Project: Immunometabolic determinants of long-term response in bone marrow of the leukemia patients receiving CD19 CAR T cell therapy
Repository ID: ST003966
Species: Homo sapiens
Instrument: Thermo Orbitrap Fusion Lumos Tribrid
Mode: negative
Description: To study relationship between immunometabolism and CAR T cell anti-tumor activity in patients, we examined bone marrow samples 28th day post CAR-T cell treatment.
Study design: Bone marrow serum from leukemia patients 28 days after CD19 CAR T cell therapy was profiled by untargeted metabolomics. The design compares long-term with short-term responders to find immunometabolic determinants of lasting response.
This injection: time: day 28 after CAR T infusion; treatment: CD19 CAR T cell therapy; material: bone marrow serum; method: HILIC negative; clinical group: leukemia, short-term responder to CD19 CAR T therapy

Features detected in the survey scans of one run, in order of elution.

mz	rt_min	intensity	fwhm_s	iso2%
194.9887	9.62	1.1e5	20	-
210.9314	9.62	9.3e4	12	-
282.9577	9.62	7.9e4	14	-
254.9607	9.63	8.8e4	19	-
234.8722	9.63	7.6e4	56	-
73.0295	9.64	6.1e5	8	-
231.9786	9.64	2.4e5	55	-
295.0048	9.64	1.0e5	17	-
299.0062	9.64	1.0e5	19	-
299.0298	9.64	9.2e4	16	-
237.8712	9.64	8.7e4	14	-
485.1994	9.71	1.0e5	3	-
124.1221	9.72	6.6e5	2	-
132.9963	9.73	9.0e4	10	-
290.0883	9.73	7.8e4	6	-
320.9719	9.79	8.1e4	14	-
236.9924	9.80	1.1e6	13	16
303.0226	9.80	5.5e5	12	-
460.9951	9.80	2.3e5	6	-
336.9938	9.80	1.5e5	8	-
187.0100	9.80	1.4e5	12	-
445.0346	9.80	1.3e5	8	-
329.0218	9.80	1.2e5	7	-
231.0362	9.80	9.0e4	15	-
313.0270	9.80	8.8e4	9	-
346.0119	9.80	7.5e4	6	-
485.0495	9.81	4.0e5	6	44
318.9830	9.81	2.5e5	8	25
184.0103	9.81	1.9e5	10	11
376.9873	9.81	1.4e5	10	-
159.0150	9.81	1.4e5	12	-
462.9930	9.81	1.1e5	6	-
261.0288	9.81	9.6e4	11	20
403.0408	9.81	9.2e4	8	33
347.0327	9.81	7.6e4	5	-
254.9486	9.82	1.7e5	19	-
285.0262	9.82	1.2e5	17	-
301.0268	9.82	8.2e4	7	-
305.0205	9.83	1.4e5	14	-
124.0404	9.83	1.4e5	100	-
397.0093	9.83	1.3e5	7	28
254.9975	9.83	8.5e4	11	-
425.0409	9.84	1.7e5	10	-
201.0313	9.84	1.3e5	12	-
238.9814	9.84	1.1e5	17	-
461.9963	9.84	9.9e4	6	-
400.9862	9.84	9.3e4	12	-
283.0287	9.85	8.4e5	17	2
374.9875	9.85	2.3e5	14	-
304.0239	9.85	1.7e5	11	-
285.9895	9.85	1.2e5	18	-
201.0398	9.85	7.5e4	12	-
412.9541	9.86	8.9e4	16	-
273.0104	9.86	8.6e4	17	-
73.0295	9.87	6.5e5	13	-
87.0088	9.88	2.0e5	32	-
410.9544	9.90	1.7e5	18	-
121.0295	9.92	2.4e5	101	-
350.9329	9.94	1.5e5	21	-
73.0295	9.95	6.4e5	2	-
238.8701	9.97	9.3e4	63	-
365.0318	9.98	1.1e5	23	-
260.9632	9.98	1.0e5	21	-
240.8708	10.01	1.4e5	42	-
432.9361	10.02	7.6e4	16	-
89.0268	10.06	1.7e5	29	-
234.9758	10.10	5.1e5	157	-
210.9100	10.12	8.8e4	53	-
78.9590	10.13	1.5e5	43	-
208.9210	10.13	1.2e5	133	-
112.9888	10.14	1.5e5	18	-
195.0448	10.15	7.8e5	63	2
112.9892	10.15	1.3e5	5	-
133.0142	10.15	8.7e4	26	-
236.9713	10.16	2.1e5	153	-
268.9421	10.17	4.6e5	133	-
314.9787	10.17	1.8e5	130	-
230.9802	10.17	1.7e5	117	-
101.0244	10.18	2.8e5	24	-
103.0401	10.20	2.6e5	3	-
359.0149	10.21	2.5e5	13	14
73.0296	10.22	5.9e5	3	-
374.9922	10.22	4.8e5	15	-
220.9959	10.22	1.5e5	19	-
121.0295	10.23	2.3e5	3	-
115.0400	10.23	1.8e5	5	-
456.9956	10.23	1.2e5	18	-
390.9648	10.24	2.9e5	30	-
103.0400	10.24	2.7e5	7	-
101.0244	10.24	2.6e5	4	-
218.0063	10.25	4.1e5	24	-
90.0277	10.25	2.0e5	32	-
215.9600	10.26	1.1e5	84	-
96.9696	10.30	2.6e5	6	-
233.9785	10.30	1.8e5	116	-
124.0404	10.30	1.4e5	3	-
101.0244	10.34	2.8e5	5	-
119.0349	10.34	2.2e5	5	-
121.0295	10.35	2.5e5	7	-
115.0400	10.35	1.9e5	9	-
101.0244	10.36	2.7e5	2	-
129.0557	10.36	2.0e5	4	-
87.0088	10.37	1.8e5	3	-
87.0088	10.42	1.8e5	3	-
129.0557	10.43	2.1e5	4	-
103.0403	10.44	2.6e5	5	-
115.0400	10.44	1.8e5	2	-
101.0244	10.45	2.9e5	7	-
87.0088	10.45	1.9e5	4	-
116.0716	10.45	1.2e5	7	-
119.0349	10.51	2.1e5	4	-
115.0400	10.51	1.8e5	5	-
129.0557	10.52	2.1e5	5	-
116.0716	10.52	1.2e5	11	-
96.9696	10.53	2.7e5	12	-
121.0295	10.54	2.4e5	5	-
78.9590	10.54	1.4e5	142	-
129.0557	10.55	2.0e5	4	-
138.0197	10.57	9.5e4	212	-
121.0295	10.62	2.4e5	3	-
129.0557	10.63	2.2e5	2	-
115.0400	10.63	1.8e5	2	-
96.9696	10.66	2.6e5	5	-
129.0557	10.66	2.1e5	5	-
87.0088	10.66	1.9e5	13	-
101.0244	10.67	3.0e5	4	-
119.0349	10.67	2.0e5	8	-
115.0400	10.67	2.0e5	11	-
116.0716	10.67	1.2e5	4	-
121.0295	10.71	2.4e5	5	-
96.9697	10.73	2.4e5	3	-
129.0557	10.74	2.2e5	3	-
119.0349	10.74	2.1e5	9	-
116.0716	10.77	1.2e5	38	-
96.9697	10.79	2.3e5	3	-
121.0295	10.79	2.4e5	3	-
240.9695	10.81	1.0e5	69	-
129.0557	10.86	2.2e5	10	-
115.0400	10.86	1.9e5	7	-
121.0295	10.91	2.6e5	7	-
90.0277	10.95	2.0e5	170	-
138.0196	10.96	9.5e4	26	-
174.9925	10.97	1.0e5	75	-
217.0125	11.01	8.5e4	47	-
217.0088	11.02	9.0e4	54	-
381.0093	11.06	2.0e5	114	-
456.9958	11.06	1.5e5	48	-
96.9696	11.06	2.1e5	23	-
119.0349	11.07	2.2e5	47	-
299.0062	11.10	5.6e5	110	-
374.9923	11.10	5.1e5	46	-
73.0296	11.15	5.8e5	3	-
124.0404	11.33	1.5e5	124	-
129.0557	11.34	2.4e5	25	-
96.9696	11.35	2.0e5	3	-
103.0403	11.37	2.7e5	3	-
96.9696	11.40	2.1e5	11	-
138.0196	11.40	1.1e5	14	-
121.0295	11.42	2.7e5	40	-
87.0087	11.56	2.0e5	53	-
101.0244	11.61	3.0e5	88	-
103.0400	11.61	2.9e5	7	-
115.0400	11.62	2.1e5	41	-
122.0247	11.64	1.0e5	205	-
129.0557	11.65	2.3e5	20	-
116.0716	11.65	1.2e5	217	-
96.9696	11.68	2.1e5	6	-
112.9879	11.69	2.4e5	9	-
89.0263	11.69	2.3e5	5	-
396.9818	11.71	7.5e4	58	-
115.0400	11.74	2.3e5	201	-
248.9604	11.75	1.3e5	43	-
87.0087	11.81	2.1e5	203	-
151.0708	11.83	1.2e5	391	-
73.0297	12.00	7.2e5	2	-
171.1027	12.01	2.9e5	389	-
132.8678	12.03	1.1e5	84	-
134.8652	12.03	8.0e4	79	-
127.0012	12.08	9.1e4	148	-
112.9886	12.09	2.3e5	29	-
305.0231	12.13	1.1e5	75	-
96.9696	12.15	2.6e5	73	-
223.0200	12.15	1.2e5	113	-
178.9727	12.18	9.7e4	72	-
103.0400	12.18	2.7e5	171	-
213.0016	12.18	8.7e4	96	-
101.0244	12.19	2.4e5	81	-
171.0275	12.23	1.2e5	93	-
286.9507	12.23	1.0e5	54	-
191.0198	12.26	8.3e5	226	-
299.0298	12.28	1.0e5	78	-
273.8911	12.36	9.8e4	64	-
295.0048	12.38	1.3e5	89	-
93.0094	12.60	9.8e4	2	-
102.0097	12.60	8.6e4	2	-
272.8832	12.91	1.7e5	71	-
195.9058	13.15	1.2e5	86	-
315.9277	13.21	8.1e4	106	-
209.9341	13.27	8.0e4	107	-
288.9090	13.29	1.6e5	106	-
